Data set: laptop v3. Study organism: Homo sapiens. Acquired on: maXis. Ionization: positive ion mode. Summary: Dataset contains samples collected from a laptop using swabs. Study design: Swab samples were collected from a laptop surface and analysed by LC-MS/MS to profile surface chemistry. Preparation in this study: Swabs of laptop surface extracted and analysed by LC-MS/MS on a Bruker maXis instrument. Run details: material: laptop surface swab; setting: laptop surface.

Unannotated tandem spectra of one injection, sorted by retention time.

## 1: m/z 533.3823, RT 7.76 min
{199.0960  9 | 213.1023  8 | 221.1097  7 | 249.1194  8 | 277.1450  14 | 339.2771  13 | 429.3195  8 | 445.3144  8 | 531.3604  19 | 533.3775  100}

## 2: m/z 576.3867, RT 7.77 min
{317.1743  39 | 319.1562  9 | 319.1849  11 | 321.1638  9 | 507.3669  9 | 537.3560  10 | 573.4056  30 | 573.5016  9 | 574.3979  16 | 576.3848  100}

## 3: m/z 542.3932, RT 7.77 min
{311.2242  38 | 317.1732  100 | 371.2344  36 | 429.2890  38 | 475.3534  38 | 477.3480  35 | 504.3565  38 | 539.3750  36 | 540.3398  64 | 540.4134  36}

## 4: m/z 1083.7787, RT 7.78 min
{347.1872  1 | 401.2768  1 | 455.2409  1 | 531.3574  1 | 575.4089  1 | 590.4026  1 | 591.4290  1 | 1081.7504  2 | 1081.7771  2 | 1083.7772  100}

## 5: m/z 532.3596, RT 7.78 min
{195.0994  4 | 196.0995  2 | 277.1412  2 | 291.1586  2 | 433.3366  2 | 463.3474  3 | 529.3345  2 | 530.3660  2 | 530.4324  2 | 532.3593  100}

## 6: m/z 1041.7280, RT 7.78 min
{226.9504  5 | 547.3264  4 | 573.3732  4 | 573.4113  4 | 577.4186  4 | 700.4971  4 | 701.4764  4 | 1039.6583  7 | 1039.7139  8 | 1041.7290  100}

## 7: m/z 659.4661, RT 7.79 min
{317.1744  11 | 361.2408  11 | 401.2314  10 | 405.2161  10 | 407.2441  11 | 599.4435  11 | 656.4783  12 | 657.4332  21 | 657.4689  22 | 659.4679  100}

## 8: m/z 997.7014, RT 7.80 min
{226.9541  6 | 490.3538  5 | 504.2890  4 | 531.3908  4 | 533.3812  7 | 534.3862  6 | 573.4086  4 | 995.5863  4 | 995.6763  7 | 997.7000  100}

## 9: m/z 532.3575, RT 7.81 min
{214.0839  6 | 218.1267  6 | 244.0716  6 | 277.1414  11 | 277.1816  6 | 279.1649  7 | 495.3039  9 | 529.3747  7 | 530.3939  7 | 532.3546  100}

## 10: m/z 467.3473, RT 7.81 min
{91.0543  8 | 119.0833  9 | 209.1174  7 | 301.2271  8 | 330.1236  6 | 383.2544  7 | 413.3793  9 | 465.3494  20 | 465.3754  11 | 467.3480  100}

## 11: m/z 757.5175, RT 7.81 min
{226.9563  4 | 289.1354  6 | 365.1351  61 | 366.1371  22 | 431.2775  4 | 503.3000  5 | 754.5390  7 | 755.5171  10 | 755.5244  7 | 757.5170  100}

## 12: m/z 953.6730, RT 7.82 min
{233.1139  66 | 234.1175  10 | 483.3718  5 | 484.3352  5 | 489.3523  63 | 489.4594  3 | 490.3560  19 | 491.3598  9 | 950.6345  4 | 953.6731  100}

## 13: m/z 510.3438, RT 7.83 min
{91.0011  9 | 331.1899  9 | 429.3036  11 | 443.3014  17 | 449.3436  10 | 467.3498  21 | 468.3687  15 | 507.3607  12 | 507.3897  26 | 510.3449  100}

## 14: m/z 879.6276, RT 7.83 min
{226.9563  26 | 233.1167  95 | 349.1852  27 | 411.3375  30 | 489.3502  100 | 490.3622  43 | 491.3530  36 | 875.6195  24 | 877.5793  52 | 877.6273  50}

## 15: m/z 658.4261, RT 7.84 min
{229.1348  22 | 246.1427  22 | 267.1550  23 | 274.1366  22 | 403.2490  24 | 412.3647  23 | 426.2532  29 | 486.2918  31 | 655.4636  29 | 658.4322  100}

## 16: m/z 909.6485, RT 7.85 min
{191.1043  5 | 233.1153  4 | 447.3484  3 | 489.3497  3 | 515.3685  3 | 905.6276  4 | 906.5850  3 | 906.6476  3 | 907.6522  5 | 909.6472  100}

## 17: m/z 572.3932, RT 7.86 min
{119.0846  18 | 202.1239  27 | 220.1330  18 | 248.1275  30 | 266.1413  23 | 317.1735  36 | 460.2708  34 | 511.4056  18 | 512.3645  25 | 572.3978  100}

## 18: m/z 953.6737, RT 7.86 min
{233.1149  87 | 234.1150  15 | 477.3462  16 | 489.3520  100 | 490.3544  35 | 491.3684  61 | 497.3521  11 | 949.6295  13 | 951.5673  10 | 953.6678  44}

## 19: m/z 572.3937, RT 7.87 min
{171.1141  14 | 220.1317  12 | 248.1320  14 | 266.1387  12 | 288.1209  15 | 317.1753  23 | 400.2463  15 | 512.3722  26 | 513.4091  16 | 572.3939  100}

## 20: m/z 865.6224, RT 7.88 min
{95.0964  3 | 226.9608  2 | 477.3477  2 | 521.3835  2 | 553.3409  2 | 555.3564  3 | 614.4214  2 | 862.6274  2 | 863.5968  6 | 865.6232  100}

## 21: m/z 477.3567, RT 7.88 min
{74.9426  5 | 165.9973  5 | 214.1783  7 | 231.0926  5 | 244.0036  5 | 287.3581  5 | 332.2665  5 | 372.8239  5 | 475.3702  10 | 477.3525  100}

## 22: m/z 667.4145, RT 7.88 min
{415.2054  13 | 563.4224  9 | 599.4266  100 | 600.4294  32 | 600.5210  9 | 601.4376  12 | 621.4185  28 | 663.4708  10 | 664.4781  13 | 665.4915  46}

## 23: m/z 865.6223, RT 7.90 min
{233.1165  4 | 451.2144  5 | 491.3748  4 | 607.4491  5 | 613.4031  4 | 861.5705  5 | 863.5349  5 | 863.5874  6 | 863.6349  10 | 865.6218  100}

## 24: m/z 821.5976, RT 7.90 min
{124.1228  2 | 321.2004  2 | 365.1389  2 | 483.3816  3 | 562.3470  2 | 818.5776  4 | 819.4954  2 | 819.5719  5 | 820.0635  2 | 821.5964  100}

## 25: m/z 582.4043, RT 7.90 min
{233.1120  1 | 244.0318  1 | 261.1466  1 | 506.2659  1 | 515.3939  2 | 517.3852  2 | 579.4243  3 | 580.4277  3 | 580.8020  2 | 582.4034  100}

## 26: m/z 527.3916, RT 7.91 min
{217.1098  9 | 220.1643  11 | 247.1387  9 | 321.1500  10 | 469.3965  16 | 470.3888  11 | 473.2865  9 | 483.3238  9 | 525.3908  14 | 527.3931  100}

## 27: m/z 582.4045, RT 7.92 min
{173.1668  1 | 226.9508  1 | 255.2352  1 | 409.2913  1 | 445.3101  1 | 515.3722  1 | 517.3853  1 | 579.4241  1 | 580.4090  1 | 582.4056  100}

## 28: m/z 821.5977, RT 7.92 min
{347.1428  5 | 421.2265  4 | 443.3176  4 | 480.3577  4 | 786.5492  5 | 817.5515  5 | 818.5541  6 | 819.5491  7 | 819.5792  4 | 821.5978  100}

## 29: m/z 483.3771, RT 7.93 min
{151.0779  8 | 174.0218  6 | 304.2174  6 | 340.1904  7 | 411.2892  6 | 415.2670  7 | 445.2662  6 | 480.3748  10 | 481.3712  13 | 483.3734  100}

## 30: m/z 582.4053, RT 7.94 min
{579.4211  1 | 582.4055  100}

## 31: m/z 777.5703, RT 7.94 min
{226.9500  4 | 493.3414  3 | 517.2689  4 | 519.2892  3 | 547.3932  3 | 773.5182  5 | 774.5291  6 | 775.5317  11 | 776.0510  4 | 777.5710  100}

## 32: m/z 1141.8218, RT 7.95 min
{158.9741  2 | 266.9332  2 | 533.3825  2 | 545.3578  2 | 561.4944  2 | 590.5959  2 | 671.4370  2 | 677.3705  3 | 1139.8344  3 | 1141.8177  100}

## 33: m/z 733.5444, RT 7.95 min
{158.9660  1 | 288.1816  1 | 305.1267  1 | 491.3694  2 | 533.3857  1 | 674.4785  1 | 710.7233  1 | 731.4969  3 | 731.5259  3 | 733.5448  100}

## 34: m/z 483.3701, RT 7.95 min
{121.1041  14 | 165.1711  12 | 231.1021  13 | 305.1337  11 | 318.8204  15 | 419.2720  12 | 456.2965  20 | 481.3566  11 | 481.3897  12 | 483.3765  100}

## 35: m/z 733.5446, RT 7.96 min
{162.1337  2 | 305.1405  2 | 315.1524  2 | 404.2498  2 | 431.2755  2 | 477.3340  2 | 665.4889  2 | 717.5084  2 | 731.5281  4 | 733.5431  100}

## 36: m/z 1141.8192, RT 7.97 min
{148.9478  1 | 163.0719  1 | 226.9486  2 | 226.9851  1 | 295.1877  1 | 563.3853  1 | 617.4311  1 | 787.4875  1 | 1139.7969  2 | 1141.8203  100}

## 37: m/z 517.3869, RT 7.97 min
{235.1309  2 | 261.1470  100 | 262.1484  20 | 263.1546  2 | 515.3697  6 | 517.3867  32}

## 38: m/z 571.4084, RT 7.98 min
{173.1508  21 | 174.1572  26 | 231.1966  22 | 315.1555  85 | 317.1723  97 | 318.1764  21 | 319.1896  24 | 369.2613  22 | 569.3904  63 | 571.4026  100}

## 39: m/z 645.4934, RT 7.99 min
{282.8090  2 | 315.1594  2 | 345.2311  2 | 347.2258  2 | 391.2443  2 | 401.2308  2 | 489.3558  2 | 577.4048  2 | 643.4743  10 | 645.4917  100}

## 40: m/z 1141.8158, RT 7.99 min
{226.9525  3 | 533.3876  2 | 549.4045  2 | 559.3945  2 | 631.4122  2 | 643.4562  2 | 675.4498  3 | 1139.7810  4 | 1139.8062  4 | 1141.8193  100}

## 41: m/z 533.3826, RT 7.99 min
{249.1134  11 | 275.1204  9 | 279.1562  10 | 289.1319  7 | 410.7970  8 | 509.9147  9 | 530.3582  7 | 531.3806  12 | 531.4609  8 | 533.3826  100}

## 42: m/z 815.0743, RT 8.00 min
{289.1444  3 | 404.9257  4 | 461.2853  4 | 786.5306  3 | 811.5176  4 | 811.5314  4 | 812.5318  4 | 813.4904  4 | 813.5569  12 | 815.0757  100}

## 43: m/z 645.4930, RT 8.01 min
{307.1491  1 | 363.2204  1 | 387.2162  2 | 389.2273  1 | 391.2465  2 | 393.2227  1 | 610.3989  2 | 642.4575  2 | 643.4777  5 | 645.4920  100}

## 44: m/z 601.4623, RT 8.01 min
{333.1645  3 | 343.1846  5 | 345.2040  14 | 346.2146  5 | 347.1910  2 | 353.9112  2 | 361.2360  2 | 599.4544  4 | 599.8867  2 | 601.4672  100}

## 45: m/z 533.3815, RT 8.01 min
{218.0952  5 | 249.1082  8 | 249.1370  6 | 267.1640  5 | 275.1295  7 | 403.2471  5 | 452.3815  5 | 531.3694  7 | 531.4024  23 | 533.3832  100}

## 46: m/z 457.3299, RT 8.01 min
{107.0835  13 | 109.0972  15 | 140.9429  17 | 184.8972  15 | 195.8183  15 | 201.0891  100 | 261.0531  13 | 270.2280  15 | 455.3937  16 | 457.3302  76}

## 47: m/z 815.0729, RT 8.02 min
{223.0923  3 | 226.9519  3 | 786.5508  3 | 810.1227  3 | 811.5459  4 | 811.5604  3 | 812.5668  4 | 812.6177  4 | 813.5550  7 | 815.0754  100}

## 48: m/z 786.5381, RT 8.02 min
{184.0725  9 | 501.2820  9 | 503.3100  9 | 505.3318  10 | 534.2675  7 | 771.9131  8 | 783.5589  19 | 784.4875  8 | 784.5510  13 | 786.5388  100}

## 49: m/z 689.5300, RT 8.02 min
{267.1229  44 | 361.2364  46 | 405.2221  63 | 433.2162  60 | 551.3783  54 | 671.4514  58 | 686.4514  60 | 686.5051  53 | 687.4506  100 | 687.5037  77}

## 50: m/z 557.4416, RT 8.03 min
{301.1353  2 | 303.1583  2 | 316.1561  2 | 317.1779  3 | 339.9485  2 | 414.2952  2 | 532.0225  2 | 555.3604  2 | 555.4214  4 | 557.4404  100}

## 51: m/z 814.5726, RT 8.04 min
{457.3225  2 | 496.8079  2 | 531.3393  2 | 534.3809  2 | 789.7947  2 | 796.0493  2 | 810.5778  2 | 811.5566  2 | 811.5898  3 | 814.5735  100}

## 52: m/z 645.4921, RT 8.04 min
{158.9717  18 | 209.0779  16 | 347.2197  24 | 371.2407  15 | 373.2408  16 | 389.1986  15 | 391.2369  21 | 642.4598  17 | 643.4570  64 | 645.4916  100}

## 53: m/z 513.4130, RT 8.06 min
{235.1277  3 | 259.1315  3 | 261.1539  2 | 344.3947  2 | 367.6584  2 | 419.3201  2 | 464.7720  2 | 478.2611  2 | 511.3940  6 | 513.4116  100}

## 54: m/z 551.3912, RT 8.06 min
{97.0592  5 | 131.0059  6 | 177.0909  6 | 239.1236  28 | 295.1460  14 | 313.2746  8 | 314.2757  9 | 548.3914  8 | 549.4062  7 | 551.3913  100}

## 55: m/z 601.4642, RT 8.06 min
{127.8613  9 | 194.1159  10 | 345.2029  42 | 345.2460  11 | 346.2008  10 | 347.2042  12 | 357.2549  15 | 598.4266  12 | 599.4450  55 | 601.4614  100}

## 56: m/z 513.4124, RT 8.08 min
{133.9952  1 | 235.1572  2 | 259.1122  1 | 259.1667  1 | 261.1495  1 | 281.1823  1 | 443.3149  2 | 510.3817  2 | 511.3976  4 | 513.4117  100}

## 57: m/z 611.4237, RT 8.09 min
{158.9712  2 | 315.1518  2 | 357.2024  2 | 596.3496  2 | 608.4472  4 | 608.7526  8 | 609.0844  6 | 609.4217  5 | 609.7509  2 | 611.4241  100}

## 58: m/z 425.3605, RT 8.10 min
{105.9299  5 | 109.1010  8 | 131.0947  4 | 135.1170  4 | 159.1142  4 | 175.1117  4 | 201.1232  4 | 331.3065  4 | 411.3615  5 | 425.3613  100}

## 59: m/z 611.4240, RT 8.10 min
{359.1863  1 | 369.2652  1 | 497.3796  1 | 547.3967  1 | 608.3982  1 | 608.4545  1 | 608.7545  2 | 609.0836  4 | 609.4280  3 | 611.4247  100}

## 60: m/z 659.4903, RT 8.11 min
{233.0772  13 | 349.1604  12 | 401.2303  40 | 402.2307  19 | 403.2451  100 | 404.2521  22 | 405.2364  12 | 407.2355  11 | 429.2755  16 | 657.4767  47}

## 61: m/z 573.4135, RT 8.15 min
{149.0934  3 | 167.1077  2 | 315.1556  2 | 317.1734  100 | 318.1761  26 | 319.1832  5 | 571.4060  4 | 571.4540  4 | 573.4111  29}

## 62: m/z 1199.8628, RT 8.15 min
{134.9871  3 | 226.9534  9 | 465.2031  3 | 641.1831  3 | 646.5114  3 | 691.4628  3 | 919.1816  3 | 924.9745  3 | 1197.8344  4 | 1199.8605  100}

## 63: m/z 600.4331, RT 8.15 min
{115.1118  30 | 185.1391  20 | 231.1957  21 | 261.1544  24 | 317.1721  53 | 345.2032  100 | 346.2114  19 | 597.4268  19 | 598.4185  29 | 600.4286  29}

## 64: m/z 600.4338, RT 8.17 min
{173.1555  39 | 185.1288  17 | 261.1503  18 | 317.1730  100 | 318.1766  19 | 345.2058  80 | 346.2111  16 | 597.4149  23 | 597.4481  22 | 600.4305  41}

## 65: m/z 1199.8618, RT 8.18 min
{135.0059  4 | 216.9253  4 | 226.9507  4 | 233.0777  4 | 379.9196  4 | 430.9087  4 | 877.9138  4 | 892.3669  4 | 1197.8496  6 | 1199.8612  100}

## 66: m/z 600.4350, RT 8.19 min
{173.1561  20 | 315.1637  12 | 317.1738  100 | 318.1785  19 | 343.2152  11 | 345.2058  20 | 596.9073  11 | 597.4216  14 | 598.4339  21 | 600.4351  28}

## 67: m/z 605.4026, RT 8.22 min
{161.0639  20 | 189.0572  36 | 207.0625  38 | 225.0742  30 | 347.2258  29 | 493.2762  29 | 545.3939  24 | 602.4363  29 | 603.4330  85 | 605.4032  100}

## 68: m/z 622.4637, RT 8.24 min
{60.9324  11 | 111.0348  11 | 156.0760  14 | 199.0953  13 | 313.2762  13 | 554.3800  13 | 619.4476  31 | 620.4562  15 | 620.5182  15 | 622.4614  100}

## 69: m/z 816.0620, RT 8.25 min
{365.1458  15 | 500.3759  11 | 563.3553  9 | 573.4053  11 | 574.4123  24 | 745.5429  12 | 812.5889  19 | 813.5692  26 | 814.4662  14 | 816.0670  100}

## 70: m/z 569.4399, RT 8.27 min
{97.0142  6 | 153.0873  6 | 158.9564  7 | 299.9384  7 | 315.1589  8 | 317.0862  7 | 317.1707  100 | 382.9946  6 | 567.4144  14 | 569.4385  51}

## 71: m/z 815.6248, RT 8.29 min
{147.0777  84 | 226.9550  71 | 261.1455  78 | 301.1402  71 | 343.1858  100 | 486.2890  81 | 515.2838  70 | 559.3239  75 | 702.4926  69 | 813.5850  71}

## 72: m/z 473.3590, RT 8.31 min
{152.0650  14 | 184.8992  12 | 290.8773  13 | 347.8828  12 | 350.4131  13 | 419.4699  11 | 428.4901  13 | 463.7043  12 | 471.4483  12 | 473.3585  100}

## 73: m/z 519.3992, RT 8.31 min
{133.1263  9 | 233.1152  100 | 234.1211  39 | 235.1290  62 | 263.1536  8 | 276.2652  8 | 408.2403  10 | 503.3916  12 | 517.3863  32 | 519.4012  57}

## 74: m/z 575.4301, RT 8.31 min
{183.9783  6 | 251.1997  6 | 301.1779  7 | 317.1712  27 | 318.1792  7 | 319.1871  100 | 320.1916  15 | 531.3828  6 | 573.4129  29 | 575.4248  92}

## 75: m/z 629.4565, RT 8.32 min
{115.1118  35 | 173.1517  48 | 185.1371  32 | 261.1511  34 | 345.2011  33 | 347.2194  36 | 361.1938  39 | 375.2248  39 | 626.4415  45 | 627.4598  100}

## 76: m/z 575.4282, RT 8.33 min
{153.0716  7 | 188.9142  6 | 259.1682  10 | 317.1714  25 | 319.1873  100 | 319.2387  16 | 320.1922  48 | 542.3151  6 | 573.4091  20 | 575.4248  75}

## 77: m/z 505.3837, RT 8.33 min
{95.0863  11 | 128.9447  10 | 177.0479  10 | 197.9702  11 | 225.1153  11 | 263.1635  10 | 266.2953  9 | 351.2357  10 | 503.3631  9 | 505.3844  100}

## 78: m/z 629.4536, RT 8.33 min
{173.1542  70 | 174.1546  27 | 185.1388  29 | 214.1564  54 | 345.2009  31 | 347.2151  46 | 375.2211  51 | 375.2568  39 | 626.4424  45 | 627.4632  100}

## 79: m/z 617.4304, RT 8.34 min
{233.0773  11 | 240.9580  12 | 333.1666  28 | 333.2046  9 | 359.1744  8 | 361.1959  15 | 361.2351  8 | 599.5082  8 | 615.4196  10 | 617.4371  100}

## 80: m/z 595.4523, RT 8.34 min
{197.0853  10 | 200.1484  11 | 313.1989  22 | 317.1676  21 | 341.1968  11 | 344.2129  9 | 365.1448  10 | 400.1162  12 | 593.4210  43 | 595.4548  100}

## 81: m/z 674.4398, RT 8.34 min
{197.9722  19 | 226.9535  19 | 417.2216  27 | 537.3943  25 | 640.4417  80 | 640.9426  100 | 641.4442  41 | 641.9433  19 | 671.4680  39 | 672.4892  30}

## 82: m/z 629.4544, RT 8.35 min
{173.1539  100 | 231.2038  51 | 243.1742  35 | 345.2020  85 | 369.2537  36 | 427.3006  41 | 429.2759  42 | 447.2948  36 | 485.3365  41 | 627.4654  64}

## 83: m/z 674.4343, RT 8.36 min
{226.9500  9 | 337.0965  9 | 391.2456  9 | 417.2174  13 | 639.4414  10 | 640.4432  100 | 640.9426  71 | 641.4464  30 | 671.4967  21 | 672.4818  21}

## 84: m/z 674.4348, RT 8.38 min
{389.2807  6 | 417.2252  23 | 639.4443  5 | 640.4429  100 | 640.9443  66 | 641.4457  39 | 641.9484  13 | 671.4586  9 | 671.4978  13 | 672.4840  11}

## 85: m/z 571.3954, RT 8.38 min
{149.1027  24 | 299.1597  22 | 315.1623  21 | 317.1712  100 | 317.2179  21 | 415.3165  90 | 416.3188  56 | 457.3310  25 | 459.3443  23 | 569.4335  25}

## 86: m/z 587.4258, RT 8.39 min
{107.0892  16 | 305.1700  22 | 307.1849  44 | 317.1725  100 | 331.1886  18 | 333.2072  23 | 585.3497  17 | 585.4011  23 | 585.4623  36 | 587.4242  37}

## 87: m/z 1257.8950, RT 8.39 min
{226.9564  10 | 271.0874  9 | 352.8930  15 | 362.9222  9 | 369.0354  11 | 397.0997  9 | 460.2594  10 | 469.9255  10 | 811.5949  11 | 1257.9026  100}

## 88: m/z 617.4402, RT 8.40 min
{95.0849  6 | 249.0838  7 | 293.1786  6 | 305.3384  6 | 331.1495  9 | 359.1837  7 | 361.2379  8 | 614.4375  8 | 615.4442  18 | 617.4356  100}

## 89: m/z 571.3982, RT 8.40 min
{76.9633  17 | 253.1582  16 | 261.1455  32 | 289.1703  15 | 317.1737  100 | 319.1855  33 | 415.3237  51 | 568.4229  16 | 569.3098  17 | 569.4282  25}

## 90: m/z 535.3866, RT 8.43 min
{198.9715  85 | 234.1378  74 | 261.1524  85 | 268.1560  76 | 291.1854  82 | 300.0417  79 | 339.1162  85 | 456.3824  81 | 470.3738  97 | 533.4122  100}

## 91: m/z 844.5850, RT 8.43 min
{215.1565  12 | 265.9648  14 | 362.9156  13 | 506.3375  9 | 585.3347  13 | 841.5942  32 | 842.5804  36 | 842.5907  15 | 842.6105  26 | 844.5882  100}

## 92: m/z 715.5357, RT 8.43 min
{226.9568  40 | 226.9750  39 | 287.0853  60 | 295.2251  40 | 343.2309  56 | 433.2251  53 | 461.2833  67 | 463.2090  42 | 661.4517  40 | 713.5042  100}

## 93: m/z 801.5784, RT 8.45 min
{158.9651  23 | 175.0747  19 | 351.2097  32 | 402.2441  18 | 501.3373  18 | 517.2679  32 | 543.2927  18 | 547.3514  22 | 799.5552  58 | 801.5701  100}

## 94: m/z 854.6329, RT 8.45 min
{262.1200  21 | 445.2605  14 | 561.3987  17 | 571.4030  14 | 572.3778  18 | 601.3171  20 | 715.4926  17 | 852.5765  27 | 852.6193  22 | 854.6324  100}

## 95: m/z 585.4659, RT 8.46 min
{173.0782  15 | 301.1848  49 | 302.1854  22 | 317.1708  100 | 329.2138  23 | 330.2176  17 | 348.2132  23 | 389.0534  15 | 583.4485  24 | 585.4640  85}

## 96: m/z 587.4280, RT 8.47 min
{235.1368  11 | 307.1860  17 | 317.1729  100 | 318.1771  25 | 319.1873  12 | 331.1848  14 | 333.2052  13 | 347.2181  10 | 585.4665  48 | 587.4227  33}

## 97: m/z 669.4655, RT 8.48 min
{226.9502  7 | 283.2687  6 | 343.2215  5 | 415.3138  6 | 417.2266  15 | 666.4738  7 | 667.4526  11 | 667.4945  8 | 667.5364  9 | 669.4654  100}

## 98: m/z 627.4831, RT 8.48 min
{333.1716  14 | 343.1873  16 | 345.2032  94 | 347.2181  19 | 371.2320  21 | 386.2352  13 | 603.7006  12 | 624.4269  18 | 625.4385  40 | 627.4783  100}

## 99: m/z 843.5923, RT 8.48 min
{226.9530  7 | 576.9361  9 | 585.3364  8 | 839.5907  6 | 840.6014  8 | 841.4701  8 | 841.5864  20 | 841.9236  9 | 842.0323  9 | 843.5908  100}

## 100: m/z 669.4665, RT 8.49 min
{226.9512  7 | 362.9303  2 | 401.2226  3 | 415.3155  3 | 417.2202  6 | 418.2367  3 | 603.4682  3 | 666.5463  3 | 667.4553  3 | 669.4646  100}
